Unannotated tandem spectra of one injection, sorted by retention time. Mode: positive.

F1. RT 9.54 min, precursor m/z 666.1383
99.080	47.17,
101.097	39.79,
108.085	81.69,
115.075	43.36,
117.089	100.00,
137.106	53.47,
157.120	40.84,
166.126	84.86,
175.132	99.37,
215.147	62.11,
233.174	39.38,
247.829	35.16,
267.179	45.90,
305.871	45.26,
325.217	34.52,
389.254	46.53,
438.288	43.36,
447.289	32.01,
563.375	62.55,
621.414	39.79,
663.119	49.46,
663.447	62.94

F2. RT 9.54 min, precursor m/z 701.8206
87.044	49.01,
99.081	33.16,
108.087	57.42,
117.093	78.68,
137.106	50.00,
157.121	42.06,
175.131	45.02,
175.147	33.16,
215.145	44.53,
233.173	51.48,
253.851	44.04,
447.295	46.01,
505.339	70.27,
619.408	50.00,
648.447	53.96,
667.463	51.98,
682.133	41.56,
682.459	60.38,
697.817	83.62,
698.146	100.00,
698.467	44.53,
698.812	41.56

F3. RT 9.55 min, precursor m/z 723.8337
87.042	25.61,
99.079	24.72,
117.091	37.87,
157.121	29.17,
166.130	24.28,
175.130	47.88,
233.180	37.43,
286.857	30.08,
366.234	25.61,
389.251	30.74,
417.261	23.83,
438.283	25.83,
453.797	30.52,
666.800	28.74,
667.457	100.00,
667.792	99.76,
668.121	64.60,
668.459	58.11,
720.812	40.31,
721.142	34.96,
721.486	39.21,
721.815	23.39

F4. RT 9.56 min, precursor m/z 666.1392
81.032	45.48,
108.086	99.71,
115.075	60.55,
117.090	49.10,
137.106	52.39,
157.122	44.87,
166.129	50.00,
175.133	53.32,
186.122	48.19,
215.148	47.90,
233.177	68.36,
247.828	44.58,
273.182	35.23,
371.239	36.13,
389.252	100.00,
447.295	81.64,
505.335	66.55,
563.374	53.61,
621.417	56.64,
662.778	61.43,
663.458	52.10,
666.146	36.45

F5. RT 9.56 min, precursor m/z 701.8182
99.080	9.70,
108.088	4.00,
115.075	3.89,
117.089	14.36,
137.107	7.18,
175.135	5.59,
195.147	5.70,
233.172	8.06,
234.181	4.66,
235.160	3.89,
244.164	4.99,
273.182	5.10,
389.251	5.04,
467.306	3.89,
563.374	5.37,
667.780	4.17,
682.461	5.53,
683.466	5.53,
698.493	4.22,
699.473	4.60,
700.148	4.44,
701.810	100.00

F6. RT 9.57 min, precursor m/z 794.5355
101.095	2.86,
115.076	3.73,
175.132	5.92,
177.110	2.86,
574.385	2.86,
665.452	3.33,
682.464	3.86,
716.199	3.33,
735.474	3.79,
735.529	3.73,
735.836	3.19,
745.506	4.19,
746.835	3.46,
756.510	3.26,
789.311	3.66,
790.528	4.92,
790.845	3.79,
791.080	3.99,
791.530	3.99,
792.569	11.98,
792.884	6.26,
794.538	100.00

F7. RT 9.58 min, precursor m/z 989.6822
175.134	1.97,
447.290	1.94,
448.293	0.85,
505.348	1.22,
545.375	0.87,
563.377	1.09,
679.460	1.74,
701.803	1.69,
730.834	1.09,
736.494	0.85,
737.515	3.21,
745.167	0.95,
795.537	1.14,
853.563	1.94,
915.744	0.87,
946.041	0.87,
969.679	1.37,
981.386	0.89,
986.692	1.67,
987.213	5.84,
987.713	3.56,
989.685	100.00

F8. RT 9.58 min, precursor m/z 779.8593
87.043	5.08,
99.082	6.37,
118.095	4.17,
137.105	3.64,
157.122	5.39,
175.133	4.25,
489.321	4.93,
518.345	4.55,
667.458	5.16,
725.472	4.40,
730.829	6.15,
731.164	10.39,
737.503	4.40,
775.540	3.79,
775.854	12.29,
776.195	6.15,
776.521	4.10,
776.574	4.78,
777.575	6.45,
777.862	5.01,
778.187	8.80,
779.862	100.00

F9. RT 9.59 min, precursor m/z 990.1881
99.079	1.58,
175.135	1.52,
233.175	1.26,
349.259	1.06,
563.370	1.26,
621.406	1.77,
679.464	1.17,
737.498	1.34,
738.493	1.10,
746.100	0.93,
795.525	0.95,
853.582	1.21,
873.102	1.00,
969.649	1.17,
986.185	0.95,
986.677	1.30,
987.202	3.49,
987.705	2.14,
988.191	3.25,
988.336	1.10,
988.679	6.54,
990.188	100.00

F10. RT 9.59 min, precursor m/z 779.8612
87.045	4.87,
99.080	8.56,
157.108	4.14,
161.120	4.69,
215.149	4.60,
286.871	4.05,
625.431	3.96,
679.482	5.34,
697.475	4.32,
721.481	4.14,
730.840	5.98,
731.166	10.39,
731.502	4.32,
775.538	7.18,
775.837	4.87,
776.144	5.52,
776.210	4.51,
776.538	7.91,
777.555	4.97,
777.870	8.56,
778.208	15.83,
779.862	100.00

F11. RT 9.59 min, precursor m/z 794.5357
99.080	6.08,
101.097	4.24,
117.092	6.01,
166.129	3.16,
175.130	3.29,
215.152	3.61,
233.174	4.62,
371.239	2.47,
389.243	2.53,
446.286	2.66,
517.327	2.53,
682.797	2.72,
717.152	3.04,
720.492	3.16,
731.497	3.92,
745.826	3.80,
776.127	2.72,
790.865	5.25,
792.052	2.60,
792.555	9.24,
792.874	12.47,
794.534	100.00

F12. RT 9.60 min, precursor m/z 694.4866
81.032	25.78,
101.097	44.14,
108.088	25.20,
115.074	34.96,
117.091	77.93,
175.133	27.73,
186.122	26.95,
244.160	36.33,
247.830	34.57,
267.177	53.71,
301.198	27.15,
306.209	26.37,
380.249	31.64,
495.328	24.22,
496.326	40.43,
576.386	22.27,
668.115	19.73,
691.465	94.34,
691.801	58.40,
692.131	100.00,
692.470	69.14,
692.963	24.61

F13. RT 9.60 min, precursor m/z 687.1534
81.032	28.80,
99.079	40.48,
101.078	35.04,
108.084	75.13,
117.091	100.00,
161.120	24.90,
175.131	56.04,
186.119	54.10,
195.144	47.87,
215.158	26.85,
233.176	45.14,
244.166	31.92,
267.179	35.04,
407.299	27.62,
487.314	24.52,
667.454	51.38,
667.783	52.92,
668.117	28.02,
683.128	49.05,
683.469	63.45,
683.790	23.74,
685.451	63.45

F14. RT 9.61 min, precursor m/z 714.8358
87.045	32.40,
99.081	39.79,
108.086	35.21,
117.092	83.79,
159.135	27.81,
166.128	30.98,
175.132	61.96,
233.173	33.81,
243.159	29.93,
447.296	45.07,
505.333	35.91,
506.345	29.22,
679.477	37.67,
710.803	33.45,
711.145	45.78,
711.417	27.12,
711.480	74.66,
711.813	100.00,
712.159	55.27,
712.499	49.66,
712.990	30.27,
714.826	61.28

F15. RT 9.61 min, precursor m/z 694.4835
87.045	27.54,
99.081	44.75,
101.095	25.17,
115.075	25.17,
117.092	79.69,
157.121	52.34,
166.126	23.55,
175.133	57.42,
186.125	36.40,
215.144	25.90,
233.174	25.37,
247.830	36.77,
267.175	34.06,
431.279	44.92,
438.293	25.00,
438.786	24.45,
496.328	23.91,
668.127	27.00,
691.460	68.65,
691.801	100.00,
692.132	39.84,
692.468	55.27

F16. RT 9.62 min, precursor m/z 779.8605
87.044	2.73,
101.096	3.15,
108.086	4.99,
115.076	3.36,
117.092	3.57,
157.127	3.05,
175.131	4.15,
197.116	3.10,
409.240	2.78,
505.330	3.84,
546.362	2.68,
619.393	2.89,
668.459	2.89,
716.155	3.89,
716.493	4.26,
725.487	4.62,
731.165	3.78,
775.504	3.84,
776.180	5.99,
777.877	5.52,
778.200	8.83,
779.859	100.00

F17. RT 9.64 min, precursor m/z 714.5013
87.045	40.06,
99.082	28.88,
117.092	88.82,
175.132	23.29,
233.178	34.16,
235.162	28.88,
291.219	26.71,
389.253	24.54,
424.271	31.67,
447.290	41.31,
449.304	24.84,
453.289	24.54,
489.308	22.05,
554.365	24.54,
667.451	22.05,
709.473	25.46,
710.809	70.51,
711.147	100.00,
711.474	69.87,
711.814	82.91,
712.151	54.64,
712.489	32.30

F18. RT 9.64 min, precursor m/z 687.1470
81.031	40.97,
99.082	29.52,
108.086	26.07,
115.077	49.74,
117.092	100.00,
137.107	30.32,
166.126	26.07,
175.133	81.67,
215.147	45.20,
233.176	57.72,
244.170	30.32,
291.218	27.40,
438.290	32.44,
447.290	33.25,
505.341	36.43,
621.426	31.11,
667.792	59.30,
668.121	30.58,
683.471	83.77,
683.804	67.54,
685.464	77.40,
685.561	78.45

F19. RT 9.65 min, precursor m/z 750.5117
81.032	6.54,
99.081	7.01,
101.098	7.88,
117.091	7.64,
175.133	4.57,
186.126	4.57,
305.873	4.81,
427.292	4.33,
463.287	5.20,
544.360	4.65,
564.388	4.97,
621.419	4.73,
701.479	6.15,
731.165	5.20,
746.187	6.93,
746.518	9.61,
746.836	6.93,
747.176	8.59,
748.501	5.75,
748.525	5.36,
748.836	6.93,
750.509	100.00

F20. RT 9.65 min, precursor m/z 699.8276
81.031	42.55,
99.079	50.63,
115.078	45.53,
117.092	72.36,
157.103	44.68,
166.125	37.87,
175.133	65.97,
186.120	56.59,
215.146	48.10,
233.178	47.66,
267.175	59.13,
291.214	39.58,
409.266	55.76,
460.301	42.55,
505.332	49.78,
621.411	44.26,
679.459	44.68,
696.803	38.31,
697.135	100.00,
697.489	82.13,
697.805	40.43,
697.996	53.17

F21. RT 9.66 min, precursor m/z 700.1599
99.082	28.03,
101.095	32.86,
108.086	51.90,
117.088	41.87,
175.134	72.66,
272.172	31.15,
339.897	31.49,
389.250	49.83,
431.280	39.11,
433.280	29.08,
447.299	43.95,
563.379	36.33,
621.422	37.72,
665.430	35.99,
677.457	30.44,
680.459	38.06,
696.810	50.88,
697.140	100.00,
697.492	87.55,
698.000	37.38,
698.140	53.61,
700.155	59.86

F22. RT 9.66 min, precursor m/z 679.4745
99.079	37.11,
117.089	51.81,
157.125	26.32,
175.132	48.19,
186.124	61.47,
215.148	26.32,
233.172	61.47,
244.168	31.30,
247.155	34.35,
247.828	29.91,
267.176	37.40,
273.186	29.08,
313.200	27.42,
325.215	32.13,
437.277	32.13,
438.286	41.55,
467.310	36.28,
503.318	26.32,
621.410	27.42,
676.784	100.00,
677.119	90.87,
677.458	71.48

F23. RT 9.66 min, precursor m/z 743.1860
81.031	29.49,
99.080	26.83,
101.098	26.83,
108.088	27.59,
115.074	30.64,
117.092	33.72,
267.173	29.13,
322.207	24.13,
373.240	24.13,
431.276	29.88,
505.340	34.47,
686.124	45.61,
686.802	78.17,
687.137	49.41,
687.464	27.59,
687.793	27.20,
739.502	39.84,
740.158	98.49,
740.490	100.00,
740.827	77.00,
741.164	35.25,
741.520	34.11

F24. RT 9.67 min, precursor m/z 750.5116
81.032	2.70,
99.081	4.51,
101.075	2.52,
115.073	5.22,
117.089	7.32,
175.134	4.11,
273.196	2.55,
293.203	2.48,
325.219	2.96,
447.295	2.63,
487.335	2.63,
679.460	2.89,
701.480	3.70,
701.822	3.44,
702.143	5.44,
731.171	2.52,
746.513	4.51,
746.828	3.81,
747.529	3.18,
748.526	10.03,
748.861	11.51,
750.509	100.00

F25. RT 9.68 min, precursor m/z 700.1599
81.032	35.42,
87.045	33.23,
108.088	42.63,
117.091	57.67,
137.107	43.90,
175.134	63.96,
186.124	30.40,
233.174	42.94,
301.200	27.91,
340.234	27.91,
447.288	42.31,
491.316	27.91,
505.336	28.52,
549.367	29.47,
621.417	48.27,
679.462	28.83,
696.705	35.42,
696.809	58.64,
697.482	71.14,
698.006	34.18,
698.132	30.10,
700.159	100.00

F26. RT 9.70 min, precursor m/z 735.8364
99.079	8.92,
101.096	6.67,
157.119	4.78,
186.124	4.59,
215.145	4.59,
389.267	4.59,
445.275	4.86,
474.306	4.59,
603.400	4.68,
619.388	4.68,
686.805	5.41,
716.160	5.31,
716.479	6.75,
731.524	5.67,
731.834	9.55,
732.157	17.29,
732.492	10.09,
732.837	5.41,
733.510	6.48,
733.845	7.12,
734.184	12.34,
735.833	100.00

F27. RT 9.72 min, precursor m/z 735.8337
115.075	4.89,
117.091	6.19,
175.130	5.07,
186.125	2.64,
215.151	5.73,
233.176	3.59,
244.162	2.71,
380.247	2.60,
447.302	2.74,
677.456	2.99,
682.470	3.48,
716.824	4.68,
731.832	9.22,
732.169	4.71,
732.503	4.22,
732.995	2.85,
733.170	5.14,
733.474	2.64,
733.543	3.17,
733.851	4.75,
734.176	6.05,
735.834	100.00

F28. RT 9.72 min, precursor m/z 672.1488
99.081	41.43,
108.087	42.87,
117.090	31.88,
157.125	16.04,
166.130	27.93,
175.133	14.05,
186.128	16.58,
215.154	21.26,
233.177	27.20,
244.160	17.11,
253.846	16.58,
273.193	14.60,
389.254	20.18,
505.330	26.32,
667.754	13.51,
668.115	18.55,
668.458	100.00,
668.791	70.46,
668.967	18.92,
669.134	29.37,
669.459	14.05,
670.206	13.70

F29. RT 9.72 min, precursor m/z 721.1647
99.079	23.22,
115.076	46.43,
166.129	23.22,
175.135	19.34,
253.166	19.94,
273.184	21.43,
291.863	19.34,
389.252	21.43,
409.258	26.48,
667.462	53.88,
667.794	33.33,
668.113	33.92,
677.444	19.04,
701.469	18.75,
701.800	48.79,
702.142	26.78,
702.807	18.16,
717.154	87.47,
717.494	100.00,
717.827	64.56,
718.493	26.78,
719.501	47.92

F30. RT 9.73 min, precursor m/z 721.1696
99.081	15.94,
108.086	23.39,
175.134	29.55,
233.176	16.70,
389.257	15.42,
518.344	17.48,
563.371	24.68,
667.440	20.30,
667.796	28.28,
701.478	30.08,
701.807	22.61,
702.483	23.90,
716.825	16.19,
717.156	74.27,
717.490	100.00,
717.826	39.59,
718.164	19.79,
718.509	40.61,
718.726	19.79,
718.988	15.42,
719.225	26.21,
719.509	55.51
